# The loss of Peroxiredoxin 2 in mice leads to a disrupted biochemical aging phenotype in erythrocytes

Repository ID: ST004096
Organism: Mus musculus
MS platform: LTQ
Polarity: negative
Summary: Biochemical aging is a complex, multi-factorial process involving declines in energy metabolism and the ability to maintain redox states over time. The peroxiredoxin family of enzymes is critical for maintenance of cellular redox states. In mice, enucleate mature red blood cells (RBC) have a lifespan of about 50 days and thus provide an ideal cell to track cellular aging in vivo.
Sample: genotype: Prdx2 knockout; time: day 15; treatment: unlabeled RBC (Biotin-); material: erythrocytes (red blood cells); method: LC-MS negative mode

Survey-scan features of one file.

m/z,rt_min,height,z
235.3,5.71,4.3e3,-
433.2,5.71,3.9e3,-
847.3,5.72,1.2e4,-
484.2,5.72,7.0e3,-
483.2,5.72,6.9e3,-
863.4,5.72,6.2e3,-
465.2,5.72,5.9e3,-
866.6,5.72,5.2e3,-
619.3,5.72,4.8e3,-
342.3,5.72,3.5e3,-
416.2,5.72,2.2e3,-
420.6,5.73,1.2e4,-
282.4,5.73,1.1e4,-
691.0,5.73,1.0e4,-
659.6,5.73,9.7e3,-
327.4,5.73,8.6e3,-
461.4,5.73,8.4e3,-
315.3,5.73,7.9e3,-
357.4,5.73,6.6e3,-
401.3,5.73,6.3e3,-
867.5,5.73,5.7e3,-
391.2,5.73,5.3e3,-
724.6,5.73,5.1e3,-
118.2,5.73,5.1e3,-
208.2,5.73,5.0e3,-
191.3,5.73,4.7e3,-
458.4,5.73,4.3e3,-
336.5,5.73,3.2e3,-
260.2,5.73,2.3e3,-
845.6,5.73,1.1e4,-
731.6,5.73,9.6e3,-
369.3,5.73,8.7e3,-
471.5,5.73,8.7e3,-
326.5,5.73,7.4e3,-
641.7,5.73,7.1e3,-
667.6,5.73,6.8e3,-
396.8,5.73,5.4e3,-
702.6,5.73,5.1e3,-
744.6,5.73,5.0e3,-
466.6,5.73,4.8e3,-
703.8,5.73,4.6e3,-
301.2,5.73,3.9e3,-
723.8,5.73,3.4e3,-
678.7,5.73,3.3e3,-
780.3,5.73,3.2e3,-
586.3,5.73,2.1e3,-
882.1,5.74,1.2e4,-
650.7,5.74,1.1e4,-
596.3,5.74,8.4e3,-
477.5,5.74,7.9e3,-
742.2,5.74,7.1e3,-
399.3,5.74,6.1e3,-
242.2,5.74,6.0e3,-
340.4,5.74,5.4e3,-
815.8,5.74,4.8e3,-
624.8,5.74,4.1e3,-
237.2,5.74,3.9e3,-
682.1,5.74,3.8e3,-
427.4,5.74,3.6e3,-
684.5,5.74,3.5e3,-
264.3,5.74,3.3e3,-
617.4,5.75,1.3e4,-
774.6,5.75,9.6e3,1
679.9,5.75,9.1e3,-
562.5,5.75,6.4e3,-
878.7,5.75,6.0e3,-
555.4,5.75,6.0e3,-
540.6,5.75,4.1e3,-
389.6,5.75,3.5e3,-
387.9,5.75,3.4e3,-
734.5,5.75,3.0e3,-
687.3,5.75,9.7e3,1
666.6,5.75,6.7e3,-
537.7,5.75,6.5e3,-
652.6,5.75,6.5e3,-
436.5,5.75,6.3e3,-
602.5,5.75,6.3e3,-
871.6,5.75,6.1e3,-
484.6,5.75,4.9e3,-
823.3,5.75,4.6e3,-
568.0,5.75,4.6e3,-
307.3,5.75,3.7e3,-
194.2,5.75,3.2e3,-
273.3,5.75,2.8e3,-
669.4,5.75,2.0e3,-
888.7,5.76,9.3e3,-
497.5,5.76,8.6e3,-
280.3,5.76,5.0e3,-
866.1,5.76,4.3e3,-
503.3,5.76,4.2e3,-
676.9,5.76,3.4e3,-
521.6,5.77,1.1e4,1
335.5,5.77,9.9e3,-
883.2,5.77,9.4e3,-
633.9,5.77,8.0e3,-
660.6,5.77,7.6e3,-
563.9,5.77,7.2e3,-
374.8,5.77,6.6e3,-
597.0,5.77,5.5e3,-
855.8,5.77,4.6e3,-
